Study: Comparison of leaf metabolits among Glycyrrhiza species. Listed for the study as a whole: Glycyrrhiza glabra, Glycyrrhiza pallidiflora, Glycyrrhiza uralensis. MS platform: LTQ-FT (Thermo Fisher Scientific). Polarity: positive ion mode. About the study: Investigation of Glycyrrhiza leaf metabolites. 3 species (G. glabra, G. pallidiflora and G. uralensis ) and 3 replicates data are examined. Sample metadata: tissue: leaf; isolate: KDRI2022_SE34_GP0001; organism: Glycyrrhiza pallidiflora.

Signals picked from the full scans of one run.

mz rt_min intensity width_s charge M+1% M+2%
376.038 42.29 2.0e5 126 - - -
235.181 42.29 1.1e5 31 - - -
357.170 42.46 4.0e5 10 1 25 3
374.196 42.46 1.3e5 10 1 18 -
599.410 42.46 1.2e5 13 1 53 9
339.159 42.49 1.2e5 10 1 13 -
694.402 42.53 2.1e5 11 1 31 7
699.357 42.53 2.0e5 9 1 30 7
923.502 42.69 2.9e6 17 1 57 16
923.445 42.69 7.8e5 17 1 57 16
923.481 42.69 5.4e5 17 1 57 17
945.484 42.69 2.8e5 19 1 58 19
461.736 42.69 2.2e5 14 2 54 -
461.751 42.69 1.6e5 14 2 56 -
461.747 42.69 1.4e5 17 2 61 -
376.039 42.96 1.8e5 8 - - -
357.170 43.05 1.4e5 10 1 23 -
379.152 43.05 1.4e5 10 - - -
893.491 43.16 2.8e5 10 1 50 14
371.103 43.28 1.6e5 12 1 23 -
371.113 43.30 7.2e5 12 1 23 2
337.144 43.40 1.1e5 10 1 24 -
411.217 43.49 3.1e5 10 1 31 -
428.243 43.49 1.3e5 10 1 23 -
441.227 43.79 1.4e5 10 1 28 -
463.209 43.79 1.2e5 10 1 25 -
874.554 43.83 1.8e5 19 1 61 18
879.509 43.83 1.6e5 19 1 49 17
409.201 44.37 1.8e5 12 1 36 -
376.038 44.42 1.5e5 32 - - -
355.118 44.74 8.0e5 8 1 2 2
355.109 44.74 1.9e5 11 1 21 -
356.121 44.74 1.6e5 10 1 8 -
299.055 44.74 1.2e5 11 1 16 -
355.119 44.79 6.9e5 6 1 2 1
339.159 44.85 5.1e5 9 1 27 2
713.333 44.85 4.3e5 8 1 32 8
321.149 44.85 3.9e5 9 1 24 -
357.170 44.85 1.7e5 9 1 25 -
376.038 44.85 1.6e5 15 - - -
965.445 44.85 1.3e5 13 1 65 14
533.350 44.85 1.3e5 6 - - -
378.035 44.85 1.2e5 80 1 17 36
339.151 44.85 1.2e5 9 1 27 -
537.304 44.91 4.1e5 15 1 40 3
532.348 44.94 7.5e5 13 1 38 3
1051.619 44.94 3.2e5 11 1 70 28
1046.664 44.94 2.4e5 10 1 55 19
532.329 44.94 1.1e5 13 1 29 -
497.311 44.98 2.2e5 10 1 21 -
353.269 44.98 1.4e5 12 1 20 -
515.322 44.98 1.2e5 12 1 37 -
376.038 45.04 1.3e5 24 - - -
385.128 45.11 1.4e5 9 1 17 -
725.260 45.29 2.0e5 13 1 41 10
761.448 45.38 1.9e5 13 1 35 9
425.233 45.48 1.7e5 9 1 36 -
442.259 45.48 1.1e5 8 1 28 -
1018.596 46.08 1.1e5 12 1 56 -
775.425 46.36 1.6e5 11 1 36 9
770.470 46.36 1.4e5 11 1 37 7
709.265 46.39 3.1e5 12 1 40 7
759.431 46.46 1.5e5 11 1 54 11
877.494 46.82 1.9e5 11 1 45 10
872.539 46.82 1.2e5 15 1 48 12
325.144 46.82 1.2e5 11 1 16 -
856.543 46.95 1.5e5 21 1 40 2
861.499 47.05 2.9e5 21 1 41 11
845.503 47.23 1.4e5 20 - - -
409.201 47.52 1.8e5 10 1 36 4
407.222 47.66 2.5e5 10 1 23 3
849.459 47.66 1.4e5 10 1 52 15
393.206 47.85 1.5e5 12 1 27 4
843.488 47.88 1.2e5 29 1 40 10
847.520 48.14 2.4e5 33 1 45 12
861.499 48.24 2.3e5 13 1 48 11
856.543 48.24 1.7e5 11 1 43 11
1123.679 48.40 2.3e5 233 - - -
842.564 48.40 1.6e5 34 1 40 11
840.548 48.55 2.6e5 10 1 55 -
1124.683 48.55 1.6e5 229 1 38 10
845.503 48.57 7.1e5 10 1 61 17
845.456 48.57 1.8e5 10 1 55 10
845.487 48.60 1.3e5 10 1 70 -
323.164 48.65 1.2e5 9 1 27 -
308.001 48.65 1.2e5 20 - - -
376.038 48.67 1.9e5 26 - - -
267.102 48.67 1.5e5 14 1 18 -
810.416 48.67 1.5e5 22 - - -
285.112 48.67 1.2e5 14 1 21 -
341.175 48.70 3.6e5 14 1 34 4
323.164 48.74 1.2e5 10 - - -
829.509 48.89 4.0e5 14 1 43 10
829.492 48.89 1.3e5 14 1 39 10
829.463 48.89 1.2e5 14 1 50 11
609.281 49.02 4.0e5 48 1 36 6
376.038 49.02 2.0e5 24 - - -
378.035 49.02 1.7e5 50 - - -
747.430 49.07 1.2e5 21 1 29 10
395.222 49.09 5.3e5 12 1 22 3
339.159 49.09 1.9e5 9 1 26 -
377.211 49.09 1.5e5 12 1 37 5
321.149 49.09 1.1e5 7 1 25 -
395.211 49.09 1.1e5 13 1 17 -
339.160 49.14 1.5e5 6 1 32 -
843.488 49.19 3.2e5 12 1 41 13
991.561 49.19 1.3e5 23 1 56 19
827.493 49.57 1.3e5 16 1 61 14
308.002 50.07 2.8e5 16 - - -
309.998 50.10 2.5e5 8 - - -
308.001 50.10 2.3e5 6 - - -
309.999 50.16 1.6e5 10 - - -
304.641 50.16 1.2e5 17 - - -
609.272 50.36 1.7e5 177 - - -
810.902 50.55 1.2e5 49 - - -
609.257 50.70 2.1e5 49 1 40 4
810.401 50.70 1.3e5 49 - - -
810.875 50.70 1.2e5 49 - - -
810.373 51.20 1.4e5 125 1 40 4
1101.698 51.23 1.2e5 125 1 70 -
609.281 51.28 1.7e6 41 1 25 6
810.417 51.28 7.1e5 123 2 83 -
304.642 51.28 1.3e5 9 2 19 -
